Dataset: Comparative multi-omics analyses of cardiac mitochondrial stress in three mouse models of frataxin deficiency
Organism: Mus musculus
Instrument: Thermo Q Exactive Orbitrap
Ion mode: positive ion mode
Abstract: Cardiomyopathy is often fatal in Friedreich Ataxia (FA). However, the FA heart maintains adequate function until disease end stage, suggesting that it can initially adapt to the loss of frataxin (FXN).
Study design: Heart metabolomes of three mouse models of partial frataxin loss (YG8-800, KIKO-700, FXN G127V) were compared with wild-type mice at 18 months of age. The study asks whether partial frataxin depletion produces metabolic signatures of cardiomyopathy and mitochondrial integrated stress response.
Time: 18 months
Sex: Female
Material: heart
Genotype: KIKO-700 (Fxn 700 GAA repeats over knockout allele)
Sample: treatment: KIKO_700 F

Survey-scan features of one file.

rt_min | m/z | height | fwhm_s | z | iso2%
11.55 | 130.061 | 5.2e4 | 116 | - | -
11.55 | 276.155 | 4.6e4 | 13 | - | -
11.55 | 680.124 | 4.2e4 | 7 | - | -
11.55 | 159.100 | 4.1e4 | 178 | - | -
11.57 | 435.128 | 2.7e5 | 11 | - | -
11.57 | 310.057 | 2.3e5 | 13 | - | -
11.57 | 323.181 | 1.4e5 | 16 | - | -
11.57 | 296.051 | 1.3e5 | 14 | - | -
11.57 | 99.055 | 1.1e5 | 383 | - | -
11.57 | 318.085 | 9.9e4 | 13 | - | -
11.57 | 180.045 | 6.5e4 | 47 | - | -
11.57 | 259.191 | 5.2e4 | 26 | - | -
11.57 | 332.095 | 4.6e4 | 5 | - | -
11.57 | 559.095 | 4.3e4 | 19 | - | -
11.57 | 637.232 | 4.3e4 | 20 | - | -
11.57 | 163.087 | 4.1e4 | 23 | - | -
11.57 | 175.144 | 3.5e4 | 10 | - | -
11.57 | 133.105 | 3.4e4 | 153 | - | -
11.59 | 274.069 | 3.1e5 | 14 | - | -
11.59 | 274.103 | 1.3e5 | 15 | - | -
11.59 | 146.165 | 1.1e5 | 40 | - | -
11.59 | 319.120 | 6.6e4 | 16 | - | -
11.59 | 332.039 | 6.1e4 | 10 | - | -
11.59 | 128.082 | 6.1e4 | 72 | - | -
11.59 | 179.082 | 4.5e4 | 25 | - | -
11.59 | 296.085 | 4.5e4 | 11 | - | -
11.59 | 420.332 | 4.4e4 | 19 | - | -
11.59 | 319.072 | 4.2e4 | 12 | - | -
11.59 | 85.346 | 4.0e4 | 7 | - | -
11.59 | 168.032 | 3.9e4 | 11 | - | -
11.61 | 790.105 | 2.0e5 | 14 | 1 | -
11.61 | 271.104 | 1.5e5 | 25 | - | -
11.61 | 175.119 | 7.2e4 | 35 | - | -
11.61 | 213.160 | 7.1e4 | 377 | - | -
11.61 | 195.088 | 6.1e4 | 37 | - | -
11.61 | 836.178 | 5.5e4 | 11 | - | -
11.61 | 167.093 | 4.9e4 | 47 | - | -
11.61 | 309.166 | 4.2e4 | 11 | - | -
11.61 | 182.092 | 3.5e4 | 14 | - | -
11.63 | 259.151 | 3.2e5 | 15 | 1 | -
11.63 | 319.045 | 2.3e5 | 7 | - | -
11.63 | 442.185 | 1.1e5 | 12 | - | -
11.63 | 466.098 | 9.3e4 | 5 | - | -
11.63 | 186.034 | 8.3e4 | 84 | - | -
11.63 | 325.049 | 7.4e4 | 5 | - | -
11.63 | 254.069 | 7.1e4 | 12 | - | -
11.63 | 122.086 | 6.8e4 | 69 | - | -
11.63 | 337.561 | 6.1e4 | 9 | - | -
11.63 | 436.143 | 4.9e4 | 14 | - | -
11.63 | 199.108 | 3.9e4 | 162 | - | -
11.63 | 146.060 | 3.7e4 | 361 | - | -
11.63 | 124.051 | 3.4e4 | 86 | - | -
11.65 | 148.080 | 2.4e5 | 39 | - | -
11.65 | 347.229 | 1.8e5 | 15 | 1 | -
11.65 | 303.067 | 1.3e5 | 7 | - | -
11.65 | 288.119 | 7.8e4 | 16 | - | -
11.65 | 533.078 | 6.1e4 | 17 | - | -
11.65 | 341.027 | 5.0e4 | 9 | - | -
11.65 | 181.097 | 4.6e4 | 366 | - | -
11.65 | 220.118 | 3.2e4 | 21 | - | -
11.67 | 124.087 | 3.1e5 | 375 | - | -
11.67 | 285.119 | 1.2e5 | 18 | - | -
11.67 | 281.098 | 9.2e4 | 6 | - | -
11.67 | 452.082 | 8.1e4 | 6 | - | -
11.67 | 76.076 | 6.4e4 | 38 | - | -
11.67 | 365.113 | 5.5e4 | 11 | - | -
11.67 | 234.087 | 4.3e4 | 11 | - | -
11.67 | 257.062 | 4.2e4 | 14 | - | -
11.67 | 118.065 | 3.1e4 | 44 | - | -
11.67 | 120.081 | 3.1e4 | 50 | - | -
11.67 | 183.077 | 3.0e4 | 11 | - | -
11.69 | 114.062 | 5.1e4 | 15 | - | -
11.69 | 294.228 | 3.7e4 | 359 | - | -
11.69 | 123.078 | 3.6e4 | 89 | - | -
11.69 | 144.048 | 3.1e4 | 7 | - | -
11.71 | 74.024 | 3.3e5 | 13 | - | -
11.71 | 293.084 | 3.0e5 | 20 | 1 | -
11.71 | 175.071 | 2.7e5 | 11 | - | -
11.71 | 254.045 | 1.1e5 | 16 | - | -
11.71 | 560.162 | 5.9e4 | 17 | - | -
11.71 | 273.040 | 3.4e4 | 14 | - | -
11.71 | 238.067 | 2.9e4 | 11 | - | -
11.71 | 133.076 | 2.8e4 | 6 | - | -
11.71 | 87.055 | 2.8e4 | 44 | - | -
11.74 | 255.065 | 1.1e5 | 14 | - | -
11.74 | 663.143 | 8.8e4 | 15 | - | -
11.74 | 135.042 | 8.3e4 | 11 | - | -
11.74 | 115.050 | 7.7e4 | 18 | - | -
11.74 | 316.079 | 6.3e4 | 16 | - | -
11.74 | 330.553 | 5.9e4 | 10 | - | -
11.74 | 424.077 | 5.6e4 | 11 | - | -
11.74 | 328.125 | 4.7e4 | 15 | - | -
11.74 | 200.059 | 4.0e4 | 11 | - | -
11.74 | 213.018 | 3.5e4 | 15 | - | -
11.74 | 479.076 | 3.4e4 | 13 | - | -
11.74 | 147.071 | 3.3e4 | 23 | - | -
11.76 | 289.052 | 2.9e5 | 13 | 1 | 16
11.76 | 267.082 | 1.7e5 | 9 | - | -
11.76 | 291.040 | 6.4e4 | 14 | - | -
11.76 | 219.098 | 6.1e4 | 18 | - | -
11.76 | 122.077 | 5.9e4 | 43 | - | -
11.76 | 273.119 | 5.5e4 | 13 | - | -
11.76 | 291.069 | 5.5e4 | 10 | - | -
11.76 | 182.081 | 4.7e4 | 315 | - | -
11.76 | 219.035 | 4.5e4 | 11 | - | -
11.76 | 212.085 | 4.3e4 | 13 | - | -
11.76 | 259.059 | 3.8e4 | 11 | - | -
11.76 | 305.134 | 3.7e4 | 9 | - | -
11.76 | 140.046 | 3.1e4 | 354 | - | -
11.76 | 323.002 | 2.8e4 | 6 | - | -
11.76 | 186.113 | 2.8e4 | 11 | - | -
11.78 | 156.027 | 2.8e5 | 10 | - | -
11.78 | 151.087 | 2.3e5 | 23 | - | -
11.78 | 438.067 | 1.7e5 | 11 | - | -
11.78 | 134.040 | 1.5e5 | 10 | - | -
11.78 | 306.093 | 1.5e5 | 25 | - | -
11.78 | 289.064 | 8.8e4 | 10 | - | -
11.78 | 557.116 | 6.0e4 | 10 | - | -
11.78 | 216.036 | 4.7e4 | 15 | - | -
11.78 | 255.059 | 3.4e4 | 5 | - | -
11.78 | 311.046 | 3.3e4 | 11 | - | -
11.78 | 212.022 | 3.3e4 | 8 | - | -
11.78 | 107.070 | 3.1e4 | 15 | - | -
11.78 | 259.051 | 3.0e4 | 9 | - | -
11.80 | 470.144 | 1.9e5 | 19 | 1 | -
11.80 | 327.011 | 1.8e5 | 14 | - | -
11.80 | 311.034 | 1.7e5 | 13 | 1 | -
11.80 | 422.089 | 1.3e5 | 11 | 1 | -
11.80 | 333.028 | 1.3e5 | 14 | - | -
11.80 | 527.159 | 9.4e4 | 14 | - | -
11.80 | 298.102 | 7.7e4 | 13 | - | -
11.80 | 446.060 | 7.1e4 | 10 | - | -
11.80 | 250.067 | 6.4e4 | 18 | - | -
11.80 | 247.129 | 5.8e4 | 15 | - | -
11.80 | 212.053 | 5.5e4 | 9 | - | -
11.80 | 275.135 | 5.0e4 | 15 | - | -
11.80 | 134.052 | 4.2e4 | 9 | - | -
11.80 | 190.071 | 3.8e4 | 13 | - | -
11.80 | 239.128 | 3.3e4 | 26 | - | -
11.80 | 323.145 | 3.3e4 | 13 | - | -
11.80 | 492.126 | 3.1e4 | 11 | - | -
11.82 | 232.141 | 1.4e5 | 16 | - | -
11.82 | 271.046 | 1.1e5 | 11 | - | -
11.82 | 134.051 | 1.0e5 | 11 | - | -
11.82 | 256.093 | 7.1e4 | 14 | - | -
11.82 | 232.037 | 5.2e4 | 24 | - | -
11.82 | 482.031 | 4.7e4 | 6 | - | -
11.82 | 460.049 | 4.6e4 | 10 | - | -
11.82 | 328.075 | 4.4e4 | 9 | - | -
11.82 | 280.103 | 3.9e4 | 15 | - | -
11.82 | 290.085 | 3.7e4 | 8 | - | -
11.82 | 198.168 | 3.3e4 | 358 | - | -
11.82 | 142.948 | 3.0e4 | 11 | - | -
11.82 | 355.010 | 2.8e4 | 9 | - | -
11.84 | 250.051 | 1.5e5 | 13 | - | -
11.84 | 318.203 | 1.4e5 | 13 | - | -
11.84 | 204.087 | 7.1e4 | 16 | - | -
11.84 | 204.134 | 6.8e4 | 15 | - | -
11.84 | 193.983 | 2.7e4 | 10 | - | -
11.86 | 189.160 | 2.5e5 | 18 | - | -
11.86 | 205.082 | 1.8e5 | 16 | - | -
11.86 | 332.095 | 1.0e5 | 9 | - | -
11.86 | 169.058 | 9.9e4 | 9 | - | -
11.86 | 199.044 | 5.3e4 | 10 | - | -
11.86 | 218.125 | 4.5e4 | 14 | - | -
11.86 | 261.121 | 4.5e4 | 8 | - | -
11.86 | 172.170 | 3.7e4 | 377 | - | -
11.86 | 199.991 | 3.1e4 | 8 | - | -
11.86 | 142.061 | 2.9e4 | 24 | - | -
11.88 | 190.119 | 7.3e4 | 13 | - | -
11.88 | 336.078 | 5.9e4 | 5 | - | -
11.88 | 222.005 | 4.2e4 | 5 | - | -
11.88 | 124.024 | 3.0e4 | 10 | - | -
11.90 | 144.102 | 1.8e5 | 11 | - | -
11.90 | 284.086 | 6.9e4 | 11 | - | -
11.90 | 344.006 | 6.5e4 | 5 | - | -
11.90 | 263.061 | 4.8e4 | 6 | - | -
11.90 | 114.062 | 4.6e4 | 22 | - | -
11.90 | 522.203 | 4.0e4 | 24 | - | -
11.90 | 227.125 | 3.1e4 | 10 | - | -
11.90 | 319.161 | 2.9e4 | 5 | - | -
11.93 | 132.066 | 2.6e5 | 371 | - | -
11.93 | 216.985 | 2.4e5 | 9 | - | -
11.93 | 194.103 | 1.8e5 | 29 | - | -
11.93 | 562.096 | 1.3e5 | 11 | - | -
11.93 | 276.156 | 9.8e4 | 16 | - | -
11.93 | 138.074 | 8.9e4 | 48 | - | -
11.93 | 290.146 | 7.9e4 | 11 | - | -
11.93 | 295.150 | 6.8e4 | 20 | - | -
11.93 | 165.114 | 6.3e4 | 90 | - | -
11.93 | 324.046 | 5.0e4 | 19 | - | -
11.93 | 247.140 | 4.6e4 | 14 | - | -
11.93 | 205.119 | 3.6e4 | 8 | - | -
11.93 | 170.081 | 3.5e4 | 341 | - | -
11.93 | 443.059 | 3.5e4 | 6 | - | -
11.95 | 542.068 | 7.4e4 | 13 | - | -
11.95 | 164.092 | 4.1e4 | 187 | - | -
11.95 | 270.148 | 4.0e4 | 34 | - | -
11.95 | 258.011 | 3.3e4 | 5 | - | -
11.95 | 163.116 | 3.2e4 | 15 | - | -
11.95 | 173.092 | 3.1e4 | 55 | - | -
11.97 | 292.103 | 3.1e5 | 14 | 1 | -
11.97 | 306.059 | 2.4e5 | 11 | - | -
11.97 | 176.092 | 1.8e5 | 34 | - | -
11.97 | 388.998 | 1.8e5 | 15 | - | -
11.97 | 367.005 | 5.2e4 | 15 | - | -
11.97 | 298.036 | 4.3e4 | 15 | - | -
11.97 | 319.125 | 3.9e4 | 6 | - | -
11.97 | 234.097 | 3.1e4 | 15 | - | -
11.97 | 132.082 | 3.1e4 | 33 | - | -
11.97 | 184.097 | 2.9e4 | 32 | - | -
11.97 | 161.092 | 2.8e4 | 290 | - | -
11.99 | 190.107 | 2.9e5 | 148 | 1 | -
11.99 | 219.134 | 2.6e5 | 14 | - | -
11.99 | 470.048 | 1.2e5 | 16 | - | -
11.99 | 561.014 | 9.5e4 | 14 | - | -
11.99 | 382.982 | 8.9e4 | 15 | - | -
11.99 | 269.107 | 7.5e4 | 219 | - | -
11.99 | 554.996 | 6.5e4 | 13 | - | -
11.99 | 293.021 | 6.4e4 | 16 | - | -
11.99 | 421.077 | 5.6e4 | 11 | - | -
11.99 | 282.035 | 4.8e4 | 11 | - | -
11.99 | 296.038 | 4.7e4 | 16 | - | -
11.99 | 358.004 | 4.1e4 | 15 | - | -
11.99 | 447.004 | 3.3e4 | 10 | - | -
11.99 | 524.001 | 3.1e4 | 10 | - | -
12.01 | 202.071 | 3.7e5 | 10 | 1 | -
12.01 | 260.053 | 2.3e5 | 11 | - | -
12.01 | 277.139 | 6.8e4 | 11 | - | -
12.01 | 184.090 | 4.9e4 | 45 | - | -
12.01 | 156.066 | 4.7e4 | 38 | - | -
12.01 | 530.019 | 4.1e4 | 13 | - | -
12.01 | 380.124 | 3.5e4 | 5 | - | -
12.01 | 155.045 | 3.1e4 | 336 | - | -
12.03 | 247.094 | 3.2e5 | 16 | 1 | -
12.03 | 164.008 | 1.6e5 | 19 | - | -
12.03 | 302.064 | 1.2e5 | 16 | - | -
12.03 | 89.071 | 6.9e4 | 354 | - | -
12.03 | 320.074 | 5.6e4 | 13 | - | -
12.03 | 155.010 | 5.0e4 | 16 | - | -
12.03 | 176.067 | 4.6e4 | 11 | - | -
12.03 | 544.060 | 4.4e4 | 8 | - | -
12.03 | 251.994 | 3.6e4 | 15 | - | -
12.03 | 304.162 | 3.6e4 | 13 | - | -
12.03 | 406.091 | 3.3e4 | 14 | - | -
12.03 | 155.118 | 3.3e4 | 176 | - | -
12.03 | 277.043 | 3.2e4 | 15 | - | -
12.03 | 188.092 | 3.1e4 | 19 | - | -
12.03 | 680.049 | 3.1e4 | 9 | - | -
12.03 | 368.993 | 3.1e4 | 10 | - | -
12.03 | 150.058 | 2.9e4 | 187 | - | -
12.05 | 283.046 | 3.0e5 | 11 | - | -
12.05 | 253.008 | 2.0e5 | 13 | - | -
12.05 | 508.037 | 1.5e5 | 13 | - | -
12.05 | 220.082 | 1.5e5 | 13 | - | -
12.05 | 486.054 | 1.3e5 | 10 | - | -
12.05 | 335.135 | 1.1e5 | 18 | - | -
12.05 | 425.022 | 1.1e5 | 11 | - | -
12.05 | 517.049 | 1.0e5 | 10 | - | -
12.05 | 539.033 | 8.8e4 | 11 | - | -
12.05 | 205.035 | 8.6e4 | 16 | - | -
12.05 | 455.059 | 8.0e4 | 11 | - | -
12.05 | 327.045 | 7.4e4 | 9 | - | -
12.05 | 372.046 | 6.6e4 | 10 | - | -
12.05 | 477.042 | 4.9e4 | 11 | - | -
12.05 | 274.069 | 4.8e4 | 11 | - | -
12.05 | 276.084 | 4.8e4 | 11 | - | -
12.05 | 353.114 | 4.1e4 | 14 | - | -
12.05 | 396.162 | 4.1e4 | 11 | - | -
12.05 | 210.977 | 3.3e4 | 9 | - | -
12.05 | 477.077 | 2.9e4 | 6 | - | -
12.05 | 318.130 | 2.7e4 | 13 | - | -
12.07 | 336.022 | 2.7e5 | 14 | - | -
12.07 | 701.099 | 1.3e5 | 10 | - | -
12.07 | 116.011 | 1.0e5 | 13 | - | -
12.07 | 284.053 | 1.0e5 | 14 | - | -
12.07 | 218.079 | 8.2e4 | 10 | - | -
12.07 | 257.000 | 7.5e4 | 14 | - | -
12.07 | 394.027 | 5.7e4 | 13 | - | -
12.07 | 248.053 | 5.3e4 | 13 | - | -
12.07 | 566.042 | 4.7e4 | 9 | - | -
12.07 | 508.171 | 4.6e4 | 14 | - | -
12.07 | 181.037 | 4.0e4 | 9 | - | -
12.07 | 390.962 | 3.9e4 | 6 | - | -
12.07 | 305.063 | 3.8e4 | 6 | - | -
12.07 | 312.016 | 3.4e4 | 15 | - | -
12.07 | 443.083 | 3.2e4 | 9 | - | -
12.07 | 380.112 | 3.0e4 | 8 | - | -
12.07 | 327.024 | 2.9e4 | 8 | - | -
12.07 | 270.998 | 2.9e4 | 6 | - | -
12.07 | 467.127 | 2.8e4 | 8 | - | -
12.07 | 222.113 | 2.7e4 | 19 | - | -
12.07 | 172.133 | 2.7e4 | 31 | - | -
12.09 | 324.129 | 1.9e5 | 11 | 1 | -
12.09 | 191.066 | 1.9e5 | 15 | - | -
12.09 | 582.062 | 1.3e5 | 14 | - | -
12.09 | 231.027 | 9.9e4 | 14 | - | -
12.09 | 450.128 | 8.8e4 | 13 | - | -
12.09 | 274.103 | 8.4e4 | 11 | - | -
12.09 | 235.093 | 7.9e4 | 14 | - | -
12.09 | 184.028 | 6.6e4 | 15 | - | -
12.09 | 337.079 | 4.8e4 | 11 | - | -
12.09 | 250.998 | 4.7e4 | 15 | - | -
12.09 | 114.070 | 4.1e4 | 51 | - | -
12.09 | 597.037 | 3.2e4 | 10 | - | -
12.09 | 292.114 | 2.8e4 | 8 | - | -
12.09 | 191.010 | 2.7e4 | 6 | - | -
12.11 | 176.056 | 1.6e5 | 13 | - | -
12.11 | 255.065 | 1.3e5 | 15 | - | -
12.11 | 732.093 | 5.3e4 | 11 | - | -
12.11 | 754.076 | 4.8e4 | 9 | - | -
12.11 | 209.021 | 4.0e4 | 10 | - | -
12.11 | 386.061 | 2.7e4 | 8 | - | -
12.14 | 158.045 | 3.9e4 | 13 | - | -
12.14 | 178.123 | 3.7e4 | 358 | - | -
12.16 | 198.037 | 4.4e4 | 13 | - | -
12.16 | 75.055 | 2.9e4 | 325 | - | -
12.18 | 384.057 | 2.1e5 | 9 | - | -
12.18 | 334.090 | 9.3e4 | 17 | - | -
12.18 | 497.057 | 6.9e4 | 9 | - | -
12.18 | 771.116 | 6.5e4 | 9 | - | -
12.18 | 261.120 | 4.8e4 | 18 | - | -
12.18 | 464.045 | 4.7e4 | 8 | - | -
12.18 | 212.051 | 4.6e4 | 10 | - | -
12.18 | 223.075 | 3.9e4 | 14 | - | -
12.18 | 547.059 | 3.3e4 | 5 | - | -
12.20 | 406.039 | 2.2e5 | 10 | - | -
12.20 | 114.063 | 5.0e4 | 9 | - | -
12.20 | 91.058 | 4.0e4 | 87 | - | -
12.20 | 230.042 | 3.4e4 | 17 | - | -
12.20 | 113.035 | 3.1e4 | 350 | - | -
12.20 | 110.071 | 2.9e4 | 216 | - | -
12.22 | 212.033 | 9.3e4 | 13 | - | -
12.22 | 195.017 | 8.8e4 | 12 | - | -
12.22 | 559.107 | 5.6e4 | 13 | - | -
12.22 | 347.025 | 4.2e4 | 12 | - | -
12.24 | 375.044 | 7.1e4 | 13 | - | -
12.24 | 136.048 | 4.7e4 | 13 | - | -
12.24 | 564.099 | 4.6e4 | 9 | - | -
12.24 | 194.033 | 4.2e4 | 13 | - | -
12.24 | 291.017 | 2.6e4 | 6 | - | -
12.26 | 445.061 | 1.5e5 | 10 | - | -
12.26 | 213.040 | 1.3e5 | 12 | - | -
12.26 | 423.131 | 9.0e4 | 13 | - | -
12.26 | 634.115 | 6.7e4 | 8 | - | -
12.26 | 342.070 | 5.5e4 | 13 | - | -
12.26 | 536.080 | 5.4e4 | 9 | - | -
12.26 | 217.166 | 5.0e4 | 19 | - | -
12.26 | 519.128 | 3.9e4 | 12 | - | -
12.26 | 322.074 | 3.7e4 | 12 | - | -
12.26 | 290.020 | 3.7e4 | 10 | - | -
12.29 | 305.047 | 3.5e5 | 14 | 1 | 9
12.29 | 337.172 | 3.5e5 | 17 | 1 | -
12.29 | 216.015 | 1.9e5 | 13 | - | -
12.29 | 468.126 | 1.3e5 | 10 | - | -
12.29 | 260.197 | 1.2e5 | 18 | - | -
12.29 | 183.062 | 3.9e4 | 61 | - | -
12.29 | 285.121 | 3.0e4 | 23 | - | -
12.29 | 850.110 | 3.0e4 | 5 | - | -
12.29 | 343.165 | 2.9e4 | 13 | - | -
12.29 | 158.165 | 2.9e4 | 15 | - | -
12.29 | 490.108 | 2.7e4 | 6 | - | -
12.29 | 333.117 | 2.7e4 | 8 | - | -
12.31 | 296.098 | 2.3e5 | 15 | - | -
12.31 | 615.155 | 1.8e5 | 13 | 1 | -
12.31 | 639.074 | 1.6e5 | 9 | 1 | -
12.31 | 278.087 | 1.5e5 | 15 | - | -
12.31 | 279.072 | 8.7e4 | 14 | - | -
12.31 | 194.048 | 6.8e4 | 12 | - | -
12.31 | 237.996 | 6.3e4 | 12 | - | -
12.31 | 661.056 | 4.8e4 | 8 | - | -
12.31 | 452.085 | 4.6e4 | 8 | - | -
12.31 | 327.029 | 3.2e4 | 5 | - | -
12.33 | 450.019 | 2.1e5 | 14 | 1 | -
12.33 | 456.078 | 4.9e4 | 8 | - | -
12.33 | 819.126 | 4.4e4 | 9 | - | -
12.33 | 569.056 | 4.0e4 | 18 | - | -
12.33 | 122.077 | 3.8e4 | 101 | - | -
12.33 | 210.076 | 3.1e4 | 18 | - | -
12.33 | 637.137 | 3.0e4 | 8 | - | -
12.33 | 510.028 | 2.6e4 | 10 | - | -
12.35 | 267.024 | 6.3e4 | 15 | - | -
12.35 | 262.051 | 3.7e4 | 21 | - | -
12.35 | 255.009 | 3.3e4 | 10 | - | -
12.37 | 177.087 | 1.9e5 | 20 | - | -
12.37 | 625.116 | 1.8e5 | 14 | 1 | -
12.37 | 333.169 | 1.4e5 | 21 | - | -
12.37 | 262.069 | 1.2e5 | 13 | - | -
12.37 | 161.129 | 1.2e5 | 14 | - | -
12.37 | 389.132 | 1.1e5 | 22 | - | -
12.37 | 263.031 | 7.0e4 | 14 | - | -
12.37 | 309.166 | 4.3e4 | 14 | - | -
12.37 | 491.033 | 2.7e4 | 10 | - | -
12.39 | 560.092 | 9.3e4 | 9 | - | -
12.39 | 422.036 | 6.7e4 | 15 | - | -
12.39 | 291.702 | 5.3e4 | 20 | - | -
12.39 | 270.148 | 3.8e4 | 17 | - | -
12.39 | 472.001 | 3.4e4 | 6 | - | -
12.39 | 582.073 | 3.3e4 | 5 | - | -
12.39 | 222.005 | 3.2e4 | 14 | - | -
